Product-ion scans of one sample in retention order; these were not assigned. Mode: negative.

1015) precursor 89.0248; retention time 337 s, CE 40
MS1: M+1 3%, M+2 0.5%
54.3203=73 / 54.5330=50 / 62.9742=62 / 69.9454=60 / 71.7917=86 / 89.0249=1000

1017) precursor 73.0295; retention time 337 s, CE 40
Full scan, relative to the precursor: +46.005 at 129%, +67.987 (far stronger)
57.9933=1000

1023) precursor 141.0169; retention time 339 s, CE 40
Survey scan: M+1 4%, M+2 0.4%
59.0137=1000

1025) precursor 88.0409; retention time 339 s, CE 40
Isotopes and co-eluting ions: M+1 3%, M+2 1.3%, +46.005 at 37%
51.7588=13 / 64.4572=18 / 64.7390=16 / 71.3678=20 / 73.4503=15 / 84.0276=19 / 88.0408=1000

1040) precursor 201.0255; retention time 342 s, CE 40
59.0137=1000 / 157.0356=103 / 201.0254=32

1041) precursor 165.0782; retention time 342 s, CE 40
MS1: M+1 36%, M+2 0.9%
108.0570=304 / 135.0673=26 / 137.0833=1000 / 138.0671=45 / 149.0096=26 / 165.0782=126

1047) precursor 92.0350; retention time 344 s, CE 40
55.3371=72 / 58.3531=81 / 59.7817=77 / 64.8320=72 / 66.8365=66 / 89.5119=72 / 92.0350=1000

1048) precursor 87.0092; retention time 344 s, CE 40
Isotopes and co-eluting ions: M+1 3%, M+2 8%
55.4593=72 / 63.1347=101 / 81.4915=115 / 87.0092=1000

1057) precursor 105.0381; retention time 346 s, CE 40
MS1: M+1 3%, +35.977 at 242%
58.0288=41 / 61.0204=448 / 76.0397=1000 / 105.0382=391

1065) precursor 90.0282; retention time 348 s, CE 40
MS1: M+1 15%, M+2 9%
72.1757=14 / 73.5291=13 / 90.0283=1000

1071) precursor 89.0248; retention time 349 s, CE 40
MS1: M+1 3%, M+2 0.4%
50.4384=14 / 60.5089=15 / 64.3200=17 / 71.0138=27 / 71.6617=16 / 89.0249=1000

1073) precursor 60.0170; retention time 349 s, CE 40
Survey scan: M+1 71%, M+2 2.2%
60.0171=1000

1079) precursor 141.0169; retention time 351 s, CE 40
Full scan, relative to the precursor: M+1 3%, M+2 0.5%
59.0136=1000

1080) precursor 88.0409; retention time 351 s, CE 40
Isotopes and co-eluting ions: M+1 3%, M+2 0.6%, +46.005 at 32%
67.9442=6 / 71.0138=11 / 85.8892=7 / 88.0408=1000

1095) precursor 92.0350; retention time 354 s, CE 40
61.0205=19 / 74.0241=21 / 81.0735=16 / 90.0189=17 / 92.0351=1000

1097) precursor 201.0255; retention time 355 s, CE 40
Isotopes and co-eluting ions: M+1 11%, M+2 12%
59.0137=1000 / 157.0358=94 / 201.0261=38

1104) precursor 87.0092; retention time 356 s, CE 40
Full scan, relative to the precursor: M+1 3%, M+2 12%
58.0287=117 / 73.9278=78 / 84.9618=86 / 87.0090=1000

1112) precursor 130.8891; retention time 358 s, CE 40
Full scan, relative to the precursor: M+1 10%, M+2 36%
59.0135=13 / 85.0661=29 / 87.0457=9 / 96.0702=5 / 130.8892=1000

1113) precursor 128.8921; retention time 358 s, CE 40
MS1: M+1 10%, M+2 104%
51.9962=9 / 77.9492=11 / 78.9009=11 / 95.0822=11 / 111.0449=14 / 128.8922=1000

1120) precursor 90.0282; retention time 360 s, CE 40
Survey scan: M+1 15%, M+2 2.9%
72.0173=22 / 86.0481=13 / 88.0125=26 / 90.0283=1000

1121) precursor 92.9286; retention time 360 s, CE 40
52.9478=24 / 77.9629=26 / 92.9287=1000

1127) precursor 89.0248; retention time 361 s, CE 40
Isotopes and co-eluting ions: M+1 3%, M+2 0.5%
51.2490=36 / 54.5701=37 / 68.6443=36 / 78.8354=38 / 89.0249=1000

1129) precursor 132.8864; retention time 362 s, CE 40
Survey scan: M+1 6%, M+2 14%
69.0505=7 / 132.8864=1000

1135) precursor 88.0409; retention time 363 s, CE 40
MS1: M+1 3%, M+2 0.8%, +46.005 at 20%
51.5535=11 / 70.8693=11 / 88.0408=1000

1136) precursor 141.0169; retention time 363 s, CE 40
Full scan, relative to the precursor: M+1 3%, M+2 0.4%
59.0136=1000

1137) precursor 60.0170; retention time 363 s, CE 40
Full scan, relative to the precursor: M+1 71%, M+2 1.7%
60.0171=1000

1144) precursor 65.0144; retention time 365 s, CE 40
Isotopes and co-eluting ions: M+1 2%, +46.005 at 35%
64.0065=46 / 65.0144=1000

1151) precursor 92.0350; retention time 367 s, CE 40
53.9582=45 / 89.1185=38 / 90.0190=34 / 92.0351=1000

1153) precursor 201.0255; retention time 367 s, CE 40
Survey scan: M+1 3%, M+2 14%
59.0137=1000 / 157.0358=111 / 201.0254=30

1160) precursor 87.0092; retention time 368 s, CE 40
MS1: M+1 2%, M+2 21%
54.5838=123 / 87.0093=1000

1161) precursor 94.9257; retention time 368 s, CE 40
76.9701=87 / 94.9258=1000

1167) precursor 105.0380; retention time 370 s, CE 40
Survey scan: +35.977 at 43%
58.0288=71 / 60.0127=30 / 61.0204=443 / 76.0397=1000 / 105.0382=400

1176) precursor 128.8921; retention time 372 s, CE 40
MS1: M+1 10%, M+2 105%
52.7146=19 / 67.7977=17 / 70.2210=20 / 110.6324=26 / 112.1879=26 / 128.8921=1000

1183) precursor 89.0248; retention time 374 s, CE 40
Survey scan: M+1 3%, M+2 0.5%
71.0139=18 / 76.4949=11 / 79.7323=10 / 87.0092=25 / 89.0249=1000

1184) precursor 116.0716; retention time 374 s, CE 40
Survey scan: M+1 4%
69.9162=10 / 116.0717=1000

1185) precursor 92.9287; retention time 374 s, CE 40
53.3478=13 / 54.5641=15 / 54.7472=15 / 72.7597=17 / 92.9288=1000

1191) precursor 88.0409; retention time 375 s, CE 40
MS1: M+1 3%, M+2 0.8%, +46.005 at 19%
50.9894=13 / 52.9577=15 / 55.0034=13 / 64.9518=11 / 88.0408=1000

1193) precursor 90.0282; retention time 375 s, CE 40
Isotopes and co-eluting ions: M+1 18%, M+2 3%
50.1997=16 / 67.6576=17 / 72.0173=20 / 79.2216=18 / 86.4208=20 / 90.0283=1000

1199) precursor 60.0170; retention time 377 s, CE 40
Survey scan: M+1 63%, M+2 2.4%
60.0171=1000

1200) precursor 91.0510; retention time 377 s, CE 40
66.8237=16 / 69.5527=20 / 89.0334=15 / 91.0510=1000

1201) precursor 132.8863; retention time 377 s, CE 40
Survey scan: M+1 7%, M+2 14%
59.0137=6 / 79.0227=6 / 126.1311=6 / 132.8864=1000

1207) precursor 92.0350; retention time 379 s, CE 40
50.8596=20 / 53.0908=22 / 65.8318=29 / 92.0351=1000

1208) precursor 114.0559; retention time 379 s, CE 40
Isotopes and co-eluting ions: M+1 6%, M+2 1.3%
68.0503=8 / 114.0560=1000

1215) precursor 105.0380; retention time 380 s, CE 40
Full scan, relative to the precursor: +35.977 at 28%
61.0203=400 / 76.0397=1000 / 87.0692=27 / 105.0381=381

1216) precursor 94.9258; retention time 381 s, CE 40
66.9888=36 / 76.9702=56 / 78.0898=31 / 94.9258=1000

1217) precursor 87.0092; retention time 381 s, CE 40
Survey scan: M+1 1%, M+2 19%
59.8471=76 / 62.5570=72 / 63.1747=73 / 68.4739=79 / 71.0371=95 / 87.0092=1000

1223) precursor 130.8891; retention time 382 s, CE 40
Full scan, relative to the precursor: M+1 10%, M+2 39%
85.0662=31 / 94.0063=16 / 126.1231=17 / 130.8893=1000

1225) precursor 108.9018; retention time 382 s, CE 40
66.9819=72 / 73.0619=74 / 108.9019=1000

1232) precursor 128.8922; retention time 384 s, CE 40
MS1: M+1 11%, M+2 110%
77.9767=12 / 95.9638=12 / 124.1593=14 / 128.8922=1000

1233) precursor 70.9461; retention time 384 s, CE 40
50.3177=211 / 51.8082=209 / 61.1102=314 / 70.9460=1000

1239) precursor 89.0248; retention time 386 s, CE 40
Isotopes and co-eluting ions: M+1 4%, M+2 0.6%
55.2573=27 / 58.8191=23 / 59.7521=28 / 61.9676=24 / 66.3667=28 / 71.9907=26 / 83.6464=30 / 89.0250=1000

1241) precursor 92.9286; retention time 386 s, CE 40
51.6448=33 / 52.3878=30 / 62.1595=32 / 63.1322=36 / 83.1653=33 / 92.9287=1000

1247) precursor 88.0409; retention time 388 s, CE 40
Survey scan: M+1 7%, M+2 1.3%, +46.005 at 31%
51.0807=32 / 52.0479=44 / 57.6409=42 / 63.7148=36 / 88.0408=1000

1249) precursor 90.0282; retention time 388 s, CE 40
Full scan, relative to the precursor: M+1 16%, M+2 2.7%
62.0640=57 / 63.6426=53 / 66.1033=50 / 69.0441=59 / 90.0283=1000

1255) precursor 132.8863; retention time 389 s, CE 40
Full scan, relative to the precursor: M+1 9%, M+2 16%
50.9584=6 / 132.8864=1000

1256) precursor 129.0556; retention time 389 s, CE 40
65.9830=148 / 101.0260=146 / 111.0452=211 / 129.0558=1000

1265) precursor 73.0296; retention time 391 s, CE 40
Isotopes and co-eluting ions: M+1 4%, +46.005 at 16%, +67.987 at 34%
51.4559=24 / 52.7862=26 / 67.1804=26 / 73.0296=1000

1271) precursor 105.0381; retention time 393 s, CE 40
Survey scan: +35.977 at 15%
61.0204=506 / 71.0570=21 / 76.0397=1000 / 105.0380=382

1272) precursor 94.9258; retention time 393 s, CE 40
60.0929=33 / 76.9702=55 / 79.9576=52 / 94.9258=1000

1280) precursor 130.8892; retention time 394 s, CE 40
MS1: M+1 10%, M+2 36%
55.9347=7 / 59.0137=14 / 85.0663=44 / 127.9893=11 / 130.8893=1000

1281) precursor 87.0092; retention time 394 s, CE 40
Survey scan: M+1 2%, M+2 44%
56.0277=91 / 57.4547=83 / 68.6645=96 / 75.4457=103 / 87.0093=1000

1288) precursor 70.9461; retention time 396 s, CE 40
59.2005=179 / 59.7459=184 / 67.4980=157 / 70.9461=1000

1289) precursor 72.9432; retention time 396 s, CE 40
53.3987=710 / 61.5290=692 / 66.0228=815 / 67.0267=714 / 71.0716=970 / 72.9432=1000

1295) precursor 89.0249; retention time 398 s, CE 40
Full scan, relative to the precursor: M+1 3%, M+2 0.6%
53.6173=24 / 55.3352=26 / 69.7864=27 / 79.8325=30 / 89.0249=1000

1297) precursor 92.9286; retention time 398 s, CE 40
57.3875=22 / 62.5507=29 / 80.2689=29 / 92.9287=1000

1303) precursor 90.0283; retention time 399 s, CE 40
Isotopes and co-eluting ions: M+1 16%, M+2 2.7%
55.2769=14 / 56.8417=13 / 59.7631=17 / 63.9632=18 / 74.4264=14 / 79.7741=15 / 88.4894=17 / 90.0283=1000

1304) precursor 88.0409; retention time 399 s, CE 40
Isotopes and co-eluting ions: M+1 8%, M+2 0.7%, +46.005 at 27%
54.5136=14 / 67.1862=15 / 71.0139=35 / 82.3860=16 / 84.4868=15 / 86.2848=16 / 88.0408=1000

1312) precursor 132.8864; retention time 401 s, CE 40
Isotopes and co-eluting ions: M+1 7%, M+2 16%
89.9028=7 / 132.8864=1000

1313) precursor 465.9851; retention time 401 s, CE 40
54.3342=389 / 71.8583=487 / 72.9432=524 / 80.7635=507 / 91.8360=890 / 96.2231=487 / 127.8000=521 / 142.9734=1000 / 179.6520=527 / 243.1080=619

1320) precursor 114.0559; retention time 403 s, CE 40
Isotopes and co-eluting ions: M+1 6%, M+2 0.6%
57.9276=6 / 114.0560=1000

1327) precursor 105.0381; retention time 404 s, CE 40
58.0289=23 / 60.0125=43 / 61.0204=452 / 76.0397=1000 / 105.0380=375

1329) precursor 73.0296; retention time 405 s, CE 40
58.9718=31 / 73.0296=1000

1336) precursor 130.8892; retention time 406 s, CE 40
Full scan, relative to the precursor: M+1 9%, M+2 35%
59.0135=12 / 72.1043=6 / 85.0661=40 / 125.8715=8 / 130.8892=1000

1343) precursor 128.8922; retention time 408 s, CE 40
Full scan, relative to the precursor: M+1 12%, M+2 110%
101.1097=14 / 128.8922=1000

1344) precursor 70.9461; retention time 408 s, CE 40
70.9461=304 / 71.0141=1000

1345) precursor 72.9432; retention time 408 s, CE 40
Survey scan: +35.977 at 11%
64.6877=358 / 69.4145=416 / 72.9434=1000

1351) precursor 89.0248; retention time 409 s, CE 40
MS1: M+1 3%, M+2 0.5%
71.0139=22 / 72.9756=16 / 87.0088=23 / 89.0249=1000

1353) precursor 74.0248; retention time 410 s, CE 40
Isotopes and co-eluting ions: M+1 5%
51.2697=30 / 61.7407=29 / 74.0248=1000

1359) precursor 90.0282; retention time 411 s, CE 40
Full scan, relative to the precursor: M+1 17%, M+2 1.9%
58.1459=14 / 61.6208=16 / 64.6002=16 / 72.0173=34 / 85.4659=16 / 90.0283=1000

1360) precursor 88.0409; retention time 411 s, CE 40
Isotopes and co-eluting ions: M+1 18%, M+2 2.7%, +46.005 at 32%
53.9867=14 / 61.0599=12 / 71.0139=22 / 88.0408=1000

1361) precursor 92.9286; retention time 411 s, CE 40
59.4878=28 / 71.9496=28 / 72.1510=26 / 72.7551=28 / 75.3686=28 / 92.9288=1000

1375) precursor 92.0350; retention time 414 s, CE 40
74.9540=17 / 76.1070=16 / 90.0195=27 / 92.0350=1000

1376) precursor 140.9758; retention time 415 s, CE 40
59.0136=466 / 70.9460=1000 / 74.9655=34 / 87.9730=99

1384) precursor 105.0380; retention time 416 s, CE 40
58.0289=22 / 60.0126=25 / 61.0204=447 / 76.0397=1000 / 88.1198=21 / 105.0380=459

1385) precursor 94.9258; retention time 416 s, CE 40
55.9177=24 / 67.0305=27 / 94.9259=1000

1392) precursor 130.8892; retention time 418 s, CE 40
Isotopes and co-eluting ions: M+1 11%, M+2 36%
59.0138=11 / 83.9547=7 / 85.0662=90 / 87.0456=9 / 130.8893=1000

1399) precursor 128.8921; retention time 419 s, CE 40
50.0175=13 / 101.0261=16 / 128.8922=1000

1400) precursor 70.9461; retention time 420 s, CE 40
53.7379=400 / 66.2174=434 / 70.9461=1000

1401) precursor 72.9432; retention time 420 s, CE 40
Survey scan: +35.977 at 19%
53.2168=241 / 65.7071=260 / 72.9433=1000

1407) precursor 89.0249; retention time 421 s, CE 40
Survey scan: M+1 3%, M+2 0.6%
66.9068=18 / 71.0141=28 / 87.0092=24 / 89.0249=1000

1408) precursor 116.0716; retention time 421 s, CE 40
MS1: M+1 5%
74.0247=14 / 116.0717=1000

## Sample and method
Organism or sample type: Mus musculus
MS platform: Thermo Q Exactive Orbitrap
Sample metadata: extract: 80% methanol; material: embryonic stem cell derived eye organoids; genotype: wild type; strain: Rx-GFP knock-in EB5 embryonic stem cell line; treatment: none (no isotopic labeling); chromatography: HILIC; XBridge BEH Amide (100 x 3.0mm, 3.5um)
Project: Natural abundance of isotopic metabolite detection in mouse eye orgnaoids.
